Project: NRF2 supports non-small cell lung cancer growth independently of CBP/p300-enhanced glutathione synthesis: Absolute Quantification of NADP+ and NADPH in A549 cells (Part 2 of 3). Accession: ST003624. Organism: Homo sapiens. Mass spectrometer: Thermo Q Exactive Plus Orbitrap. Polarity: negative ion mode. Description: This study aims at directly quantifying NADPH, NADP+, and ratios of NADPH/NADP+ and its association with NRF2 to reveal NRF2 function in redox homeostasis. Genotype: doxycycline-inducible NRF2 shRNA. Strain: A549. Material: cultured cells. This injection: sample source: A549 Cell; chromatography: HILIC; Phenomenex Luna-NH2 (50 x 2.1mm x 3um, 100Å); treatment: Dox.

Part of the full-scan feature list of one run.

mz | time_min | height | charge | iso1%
254.959 | 3.46 | 3.8e6 | 1 | 4
96.970 | 3.46 | 1.0e8 | 1 | 0
78.959 | 3.47 | 1.0e8 | - | -
78.959 | 3.50 | 6.5e7 | - | -
96.970 | 3.50 | 5.9e7 | - | -
254.914 | 3.50 | 4.6e6 | - | -
296.870 | 3.50 | 2.1e6 | - | -
314.881 | 3.50 | 2.8e6 | - | -
141.017 | 3.51 | 2.9e7 | - | -
174.947 | 3.51 | 9.4e6 | - | -
127.002 | 3.51 | 2.4e6 | - | -
234.914 | 3.51 | 1.1e7 | - | -
252.925 | 3.51 | 7.0e6 | - | -
312.892 | 3.51 | 3.6e6 | - | -
294.881 | 3.51 | 3.3e6 | - | -
330.902 | 3.51 | 2.7e6 | 1 | 15
96.970 | 3.52 | 3.2e7 | - | -
145.015 | 3.52 | 2.1e6 | 1 | 6
141.017 | 3.58 | 3.3e7 | - | -
154.948 | 3.59 | 1.8e7 | - | -
127.002 | 3.59 | 2.9e6 | - | -
127.002 | 3.63 | 2.8e6 | - | -
194.906 | 3.65 | 2.1e7 | - | -
116.929 | 3.65 | 1.2e7 | 1 | 0
272.883 | 3.65 | 5.4e6 | - | -
99.926 | 3.65 | 3.5e6 | - | -
195.906 | 3.65 | 3.5e6 | 1 | 7
176.896 | 3.65 | 2.2e6 | - | -
141.017 | 3.67 | 3.3e7 | 1 | 0
141.017 | 3.71 | 3.2e7 | - | -
127.002 | 3.71 | 2.7e6 | - | -
154.948 | 3.72 | 1.8e7 | - | -
154.948 | 3.78 | 2.0e7 | - | -
141.017 | 3.78 | 3.1e7 | 1 | 5
172.088 | 3.78 | 3.3e6 | - | -
303.084 | 3.78 | 2.4e6 | 1 | 11
155.947 | 3.78 | 2.1e6 | - | -
127.002 | 3.79 | 2.7e6 | - | -
141.017 | 3.81 | 3.1e7 | - | -
154.948 | 3.82 | 1.8e7 | - | -
127.002 | 3.83 | 2.5e6 | - | -
154.948 | 3.86 | 1.8e7 | - | -
191.020 | 3.86 | 1.1e7 | 1 | 7
174.993 | 3.86 | 2.2e6 | - | -
141.017 | 3.88 | 3.1e7 | 1 | 4
127.002 | 3.90 | 2.6e6 | - | -
154.948 | 3.91 | 1.9e7 | - | -
141.017 | 3.92 | 3.1e7 | - | -
127.002 | 3.92 | 2.6e6 | - | -
154.948 | 3.96 | 1.9e7 | - | -
127.002 | 3.96 | 2.6e6 | - | -
141.017 | 3.97 | 3.2e7 | - | -
127.002 | 4.01 | 2.5e6 | - | -
141.017 | 4.05 | 2.9e7 | - | -
127.002 | 4.09 | 2.5e6 | - | -
141.017 | 4.09 | 3.0e7 | - | -
173.009 | 4.09 | 2.0e6 | 1 | 8
141.017 | 4.15 | 3.0e7 | 1 | 5
154.948 | 4.15 | 2.0e7 | - | -
141.017 | 4.18 | 3.1e7 | - | -
172.958 | 4.18 | 1.4e7 | - | -
127.002 | 4.18 | 2.5e6 | - | -
154.948 | 4.21 | 1.8e7 | - | -
127.002 | 4.26 | 2.3e6 | - | -
141.017 | 4.27 | 2.8e7 | - | -
141.017 | 4.32 | 3.1e7 | 1 | 5
154.948 | 4.32 | 1.9e7 | - | -
154.948 | 4.37 | 1.8e7 | 1 | 0
127.002 | 4.42 | 2.3e6 | - | -
141.017 | 4.43 | 3.0e7 | - | -
154.948 | 4.44 | 1.9e7 | - | -
141.017 | 4.46 | 2.9e7 | 1 | 5
127.002 | 4.46 | 2.3e6 | - | -
154.948 | 4.47 | 1.8e7 | - | -
127.002 | 4.48 | 2.3e6 | - | -
141.017 | 4.51 | 2.9e7 | - | -
154.948 | 4.54 | 1.9e7 | - | -
141.017 | 4.57 | 2.9e7 | - | -
154.948 | 4.57 | 1.9e7 | - | -
127.002 | 4.58 | 2.3e6 | - | -
127.002 | 4.61 | 2.4e6 | - | -
141.017 | 4.62 | 3.0e7 | 1 | 4
154.948 | 4.64 | 1.9e7 | - | -
154.948 | 4.67 | 1.9e7 | - | -
127.002 | 4.67 | 2.3e6 | - | -
320.063 | 4.69 | 9.1e6 | 1 | 12
302.052 | 4.69 | 2.3e6 | 1 | 12
141.017 | 4.75 | 2.9e7 | - | -
154.948 | 4.75 | 1.9e7 | - | -
172.088 | 4.75 | 2.1e6 | - | -
141.017 | 4.80 | 2.9e7 | 1 | 4
154.948 | 4.80 | 1.8e7 | - | -
154.948 | 4.85 | 1.8e7 | - | -
127.002 | 4.88 | 2.3e6 | - | -
154.948 | 4.89 | 1.9e7 | - | -
141.017 | 4.95 | 3.1e7 | - | -
127.002 | 5.00 | 2.2e6 | - | -
154.948 | 5.01 | 2.0e7 | - | -
174.993 | 5.01 | 2.1e6 | - | -
155.947 | 5.01 | 2.0e6 | - | -
172.088 | 5.04 | 2.1e6 | - | -
172.088 | 5.08 | 2.0e6 | - | -
127.002 | 5.10 | 2.1e6 | - | -
172.088 | 5.13 | 2.0e6 | - | -
154.948 | 5.14 | 1.9e7 | - | -
174.993 | 5.15 | 2.1e6 | - | -
127.002 | 5.21 | 2.2e6 | - | -
154.948 | 5.24 | 1.9e7 | - | -
141.017 | 5.25 | 3.0e7 | 1 | 5
127.002 | 5.30 | 2.2e6 | - | -
154.948 | 5.31 | 1.9e7 | - | -
141.017 | 5.36 | 3.0e7 | 1 | 4
127.002 | 5.36 | 2.2e6 | - | -
141.017 | 5.41 | 2.9e7 | - | -
127.002 | 5.42 | 2.2e6 | - | -
172.088 | 5.43 | 2.1e6 | - | -
141.017 | 5.45 | 3.1e7 | 1 | 5
141.017 | 5.48 | 3.0e7 | 1 | 4
174.993 | 5.48 | 2.3e6 | - | -
127.002 | 5.48 | 2.2e6 | - | -
172.088 | 5.48 | 2.0e6 | - | -
154.948 | 5.52 | 1.8e7 | - | -
154.948 | 5.59 | 1.8e7 | - | -
127.002 | 5.59 | 2.2e6 | - | -
155.947 | 5.61 | 2.0e6 | - | -
141.017 | 5.64 | 2.9e7 | 1 | 4
154.948 | 5.64 | 1.7e7 | - | -
127.002 | 5.64 | 2.3e6 | - | -
172.088 | 5.64 | 2.1e6 | - | -
141.017 | 5.67 | 2.9e7 | - | -
127.002 | 5.67 | 2.2e6 | - | -
127.002 | 5.69 | 2.1e6 | - | -
141.017 | 5.73 | 3.0e7 | - | -
154.948 | 5.73 | 2.0e7 | - | -
174.993 | 5.74 | 2.4e6 | - | -
141.017 | 5.80 | 3.0e7 | 1 | 5
154.948 | 5.80 | 1.8e7 | - | -
127.002 | 5.81 | 2.2e6 | - | -
505.989 | 5.83 | 3.4e6 | - | -
141.017 | 5.84 | 3.0e7 | 1 | 5
154.948 | 5.86 | 1.8e7 | - | -
127.002 | 5.91 | 2.1e6 | - | -
127.002 | 5.95 | 2.2e6 | - | -
141.017 | 5.96 | 3.0e7 | 1 | 5
154.948 | 5.96 | 1.7e7 | - | -
154.948 | 6.00 | 1.8e7 | - | -
127.002 | 6.01 | 2.1e6 | - | -
141.017 | 6.01 | 3.0e7 | 1 | 5
141.017 | 6.04 | 3.0e7 | - | -
154.948 | 6.04 | 1.6e7 | - | -
172.088 | 6.04 | 2.1e6 | - | -
154.948 | 6.06 | 1.8e7 | - | -
141.017 | 6.07 | 3.0e7 | - | -
174.993 | 6.09 | 2.3e6 | - | -
127.002 | 6.10 | 2.1e6 | - | -
141.017 | 6.14 | 2.9e7 | 1 | 5
127.002 | 6.16 | 2.0e6 | - | -
141.017 | 6.19 | 3.0e7 | - | -
127.002 | 6.19 | 2.2e6 | - | -
172.088 | 6.19 | 2.0e6 | - | -
154.948 | 6.20 | 1.6e7 | - | -
141.017 | 6.23 | 3.0e7 | - | -
174.993 | 6.23 | 2.4e6 | - | -
141.017 | 6.27 | 3.1e7 | 1 | 4
172.088 | 6.27 | 2.1e6 | - | -
154.948 | 6.28 | 1.8e7 | - | -
154.948 | 6.32 | 1.8e7 | - | -
127.002 | 6.32 | 2.1e6 | - | -
141.017 | 6.36 | 3.0e7 | - | -
141.017 | 6.40 | 3.0e7 | - | -
127.002 | 6.40 | 2.2e6 | - | -
172.088 | 6.40 | 2.1e6 | - | -
154.948 | 6.43 | 1.7e7 | - | -
172.088 | 6.48 | 2.0e6 | - | -
141.017 | 6.49 | 3.1e7 | - | -
154.948 | 6.49 | 1.8e7 | - | -
127.002 | 6.49 | 2.0e6 | - | -
127.002 | 6.56 | 2.2e6 | - | -
154.948 | 6.57 | 1.7e7 | - | -
141.017 | 6.60 | 3.0e7 | - | -
154.948 | 6.61 | 1.7e7 | - | -
127.002 | 6.64 | 2.0e6 | - | -
141.017 | 6.66 | 3.1e7 | - | -
154.948 | 6.69 | 1.7e7 | - | -
141.017 | 6.72 | 2.9e7 | - | -
174.993 | 6.72 | 2.4e6 | - | -
154.948 | 6.73 | 1.7e7 | - | -
172.088 | 6.76 | 2.1e6 | - | -
141.017 | 6.77 | 3.0e7 | - | -
154.948 | 6.78 | 1.6e7 | - | -
174.993 | 6.78 | 2.3e6 | - | -
127.002 | 6.78 | 2.1e6 | - | -
154.948 | 6.81 | 1.6e7 | - | -
154.948 | 6.85 | 1.6e7 | - | -
141.017 | 6.88 | 3.1e7 | 1 | 0
154.948 | 6.88 | 1.9e7 | - | -
174.993 | 6.88 | 2.5e6 | - | -
172.088 | 6.88 | 2.1e6 | - | -
164.012 | 6.90 | 2.7e6 | - | -
329.031 | 6.92 | 4.1e6 | - | -
164.012 | 6.94 | 3.0e6 | 2 | 19
154.948 | 6.95 | 1.6e7 | - | -
172.088 | 6.98 | 2.0e6 | - | -
141.017 | 6.98 | 3.0e7 | - | -
127.002 | 6.98 | 2.1e6 | - | -
141.017 | 7.03 | 3.0e7 | - | -
141.017 | 7.08 | 3.1e7 | - | -
154.948 | 7.08 | 1.8e7 | - | -
174.993 | 7.08 | 2.4e6 | - | -
154.948 | 7.11 | 1.7e7 | - | -
172.088 | 7.12 | 2.1e6 | - | -
141.017 | 7.17 | 2.9e7 | - | -
127.002 | 7.22 | 2.1e6 | - | -
141.017 | 7.22 | 3.0e7 | - | -
154.948 | 7.22 | 1.7e7 | - | -
127.002 | 7.29 | 2.0e6 | - | -
141.017 | 7.30 | 2.9e7 | - | -
154.948 | 7.30 | 1.7e7 | - | -
141.017 | 7.32 | 3.1e7 | - | -
127.002 | 7.33 | 2.1e6 | - | -
141.017 | 7.37 | 3.0e7 | - | -
154.948 | 7.38 | 1.8e7 | - | -
172.088 | 7.38 | 2.0e6 | - | -
127.002 | 7.45 | 2.1e6 | - | -
154.948 | 7.46 | 1.7e7 | - | -
174.993 | 7.48 | 2.4e6 | - | -
141.017 | 7.51 | 2.9e7 | - | -
141.017 | 7.57 | 3.1e7 | - | -
154.948 | 7.57 | 1.7e7 | - | -
174.993 | 7.57 | 2.4e6 | - | -
127.002 | 7.57 | 2.1e6 | - | -
141.017 | 7.61 | 3.1e7 | - | -
154.948 | 7.61 | 1.7e7 | - | -
127.002 | 7.61 | 2.1e6 | - | -
61.018 | 7.61 | 2.0e6 | - | -
172.088 | 7.64 | 2.1e6 | - | -
127.002 | 7.72 | 2.1e6 | - | -
141.017 | 7.72 | 3.0e7 | - | -
154.948 | 7.72 | 1.7e7 | - | -
127.002 | 7.75 | 2.0e6 | - | -
141.017 | 7.76 | 2.9e7 | - | -
154.948 | 7.80 | 1.6e7 | - | -
141.017 | 7.85 | 3.1e7 | 1 | 4
154.948 | 7.85 | 1.7e7 | - | -
127.002 | 7.86 | 2.0e6 | - | -
154.948 | 7.87 | 1.6e7 | - | -
141.017 | 7.90 | 3.0e7 | - | -
154.948 | 7.93 | 1.6e7 | - | -
141.017 | 7.96 | 2.9e7 | - | -
154.948 | 7.98 | 1.6e7 | - | -
174.993 | 7.99 | 2.2e6 | - | -
154.948 | 8.00 | 1.7e7 | - | -
141.017 | 8.03 | 3.0e7 | 1 | 4
172.088 | 8.03 | 2.1e6 | - | -
127.002 | 8.04 | 2.0e6 | - | -
172.088 | 8.05 | 2.0e6 | - | -
141.017 | 8.10 | 3.0e7 | - | -
154.948 | 8.10 | 1.6e7 | - | -
127.002 | 8.13 | 2.0e6 | - | -
141.017 | 8.14 | 3.0e7 | 1 | 5
172.088 | 8.14 | 2.0e6 | - | -
154.948 | 8.15 | 1.7e7 | 1 | 0
141.017 | 8.21 | 3.0e7 | - | -
154.948 | 8.21 | 1.8e7 | - | -
174.993 | 8.21 | 2.5e6 | - | -
172.088 | 8.21 | 2.1e6 | - | -
141.017 | 8.28 | 3.0e7 | - | -
154.948 | 8.28 | 1.7e7 | - | -
127.002 | 8.28 | 2.1e6 | - | -
172.088 | 8.28 | 2.0e6 | - | -
141.017 | 8.29 | 3.0e7 | - | -
154.948 | 8.30 | 1.7e7 | - | -
127.002 | 8.33 | 2.0e6 | - | -
141.017 | 8.34 | 3.2e7 | 1 | 4
172.088 | 8.34 | 2.1e6 | - | -
61.018 | 8.34 | 2.0e6 | - | -
141.017 | 8.37 | 2.9e7 | - | -
141.017 | 8.38 | 3.1e7 | - | -
127.002 | 8.42 | 2.0e6 | - | -
154.948 | 8.42 | 1.9e7 | - | -
174.993 | 8.43 | 2.4e6 | - | -
141.017 | 8.45 | 2.9e7 | - | -
127.002 | 8.46 | 2.0e6 | - | -
174.993 | 8.47 | 2.3e6 | - | -
141.017 | 8.48 | 3.1e7 | 1 | 4
174.993 | 8.49 | 2.4e6 | - | -
127.002 | 8.53 | 2.0e6 | - | -
141.017 | 8.55 | 3.0e7 | 1 | 4
154.948 | 8.55 | 1.7e7 | - | -
127.002 | 8.60 | 2.2e6 | - | -
154.948 | 8.61 | 1.6e7 | - | -
154.948 | 8.65 | 1.7e7 | - | -
154.948 | 8.67 | 1.6e7 | - | -
141.017 | 8.67 | 3.0e7 | 1 | 5
127.002 | 8.67 | 2.1e6 | - | -
154.948 | 8.74 | 1.7e7 | 1 | 0
127.002 | 8.79 | 2.0e6 | - | -
141.017 | 8.80 | 2.9e7 | - | -
127.002 | 8.83 | 2.0e6 | - | -
141.017 | 8.84 | 2.9e7 | - | -
154.948 | 8.84 | 1.5e7 | - | -
141.017 | 8.89 | 3.0e7 | 1 | 5
174.993 | 8.89 | 2.5e6 | - | -
141.017 | 8.96 | 3.2e7 | - | -
154.948 | 8.96 | 1.8e7 | - | -
172.088 | 8.96 | 2.1e6 | - | -
127.002 | 8.96 | 2.1e6 | - | -
154.948 | 9.03 | 1.6e7 | - | -
174.993 | 9.07 | 2.4e6 | - | -
172.088 | 9.07 | 2.0e6 | - | -
127.002 | 9.12 | 2.0e6 | - | -
141.017 | 9.17 | 2.9e7 | - | -
141.017 | 9.20 | 3.0e7 | - | -
154.948 | 9.20 | 1.8e7 | - | -
154.948 | 9.24 | 1.5e7 | - | -
141.017 | 9.27 | 3.0e7 | - | -
154.948 | 9.28 | 1.7e7 | - | -
61.018 | 9.29 | 2.0e6 | - | -
172.088 | 9.31 | 2.0e6 | - | -
141.017 | 9.33 | 3.0e7 | 1 | 4
154.948 | 9.33 | 1.6e7 | - | -
154.948 | 9.38 | 1.6e7 | - | -
141.017 | 9.41 | 3.0e7 | 1 | 5
141.017 | 9.44 | 3.0e7 | - | -
174.993 | 9.45 | 2.3e6 | - | -
174.993 | 9.49 | 2.3e6 | - | -
141.017 | 9.49 | 3.1e7 | 1 | 4
154.948 | 9.51 | 1.6e7 | - | -
141.017 | 9.53 | 2.9e7 | 1 | 5
154.948 | 9.57 | 1.6e7 | - | -
61.018 | 9.60 | 2.0e6 | - | -
141.017 | 9.62 | 3.1e7 | 1 | 5
154.948 | 9.62 | 1.7e7 | - | -
172.958 | 9.62 | 1.1e7 | - | -
174.993 | 9.67 | 2.5e6 | - | -
141.017 | 9.74 | 2.9e7 | - | -
174.993 | 9.74 | 2.4e6 | - | -
154.948 | 9.76 | 1.6e7 | - | -
154.948 | 9.79 | 1.6e7 | - | -
154.948 | 9.81 | 1.7e7 | - | -
141.017 | 9.83 | 3.0e7 | - | -
154.948 | 9.89 | 1.5e7 | - | -
174.993 | 9.89 | 2.3e6 | - | -
141.017 | 9.91 | 3.0e7 | - | -
174.993 | 9.93 | 2.5e6 | - | -
172.088 | 9.93 | 2.0e6 | - | -
172.958 | 9.94 | 1.2e7 | - | -
154.948 | 9.97 | 1.7e7 | - | -
141.017 | 9.98 | 3.2e7 | - | -
154.948 | 9.99 | 1.6e7 | - | -
172.088 | 10.04 | 2.0e6 | - | -
141.017 | 10.05 | 3.1e7 | 1 | 4
174.993 | 10.05 | 2.3e6 | - | -
154.948 | 10.10 | 1.6e7 | - | -
154.948 | 10.13 | 1.6e7 | - | -
141.017 | 10.15 | 3.0e7 | 1 | 5
154.948 | 10.15 | 1.7e7 | - | -
172.958 | 10.15 | 1.2e7 | - | -
174.993 | 10.18 | 2.4e6 | - | -
141.017 | 10.20 | 3.2e7 | - | -
141.017 | 10.24 | 3.0e7 | 1 | 4
174.993 | 10.24 | 2.4e6 | - | -
154.948 | 10.30 | 1.6e7 | - | -
172.088 | 10.30 | 2.1e6 | - | -
61.018 | 10.30 | 2.0e6 | - | -
141.017 | 10.32 | 3.0e7 | 1 | 5
174.993 | 10.32 | 2.4e6 | - | -
154.948 | 10.34 | 1.5e7 | - | -
141.017 | 10.39 | 3.1e7 | - | -
172.088 | 10.39 | 2.1e6 | - | -
154.948 | 10.40 | 1.5e7 | - | -
141.017 | 10.48 | 3.1e7 | 1 | 5
154.948 | 10.48 | 1.6e7 | - | -
174.993 | 10.48 | 2.4e6 | - | -
141.017 | 10.50 | 3.0e7 | - | -
154.948 | 10.50 | 1.6e7 | - | -
60.017 | 10.54 | 2.0e6 | 1 | 3
141.017 | 10.61 | 3.2e7 | 1 | 4
174.993 | 10.61 | 2.3e6 | - | -
172.088 | 10.61 | 2.1e6 | - | -
154.948 | 10.62 | 1.7e7 | - | -
154.948 | 10.64 | 1.6e7 | - | -
141.017 | 10.66 | 3.0e7 | 1 | 5
154.948 | 10.70 | 1.4e7 | - | -
141.017 | 10.73 | 3.0e7 | - | -
174.993 | 10.74 | 2.3e6 | - | -
141.017 | 10.76 | 3.0e7 | - | -
141.017 | 10.78 | 3.1e7 | 1 | 5
172.088 | 10.78 | 2.1e6 | - | -
154.948 | 10.80 | 1.6e7 | - | -
141.017 | 10.82 | 3.0e7 | - | -
141.017 | 10.86 | 3.0e7 | 1 | 5
154.948 | 10.88 | 1.6e7 | - | -
174.993 | 10.89 | 2.3e6 | - | -
172.958 | 10.91 | 1.1e7 | - | -
154.948 | 10.92 | 1.5e7 | - | -
174.993 | 10.92 | 2.4e6 | - | -
172.088 | 10.97 | 2.0e6 | - | -
141.017 | 11.01 | 3.3e7 | - | -
154.948 | 11.01 | 1.6e7 | 1 | 0
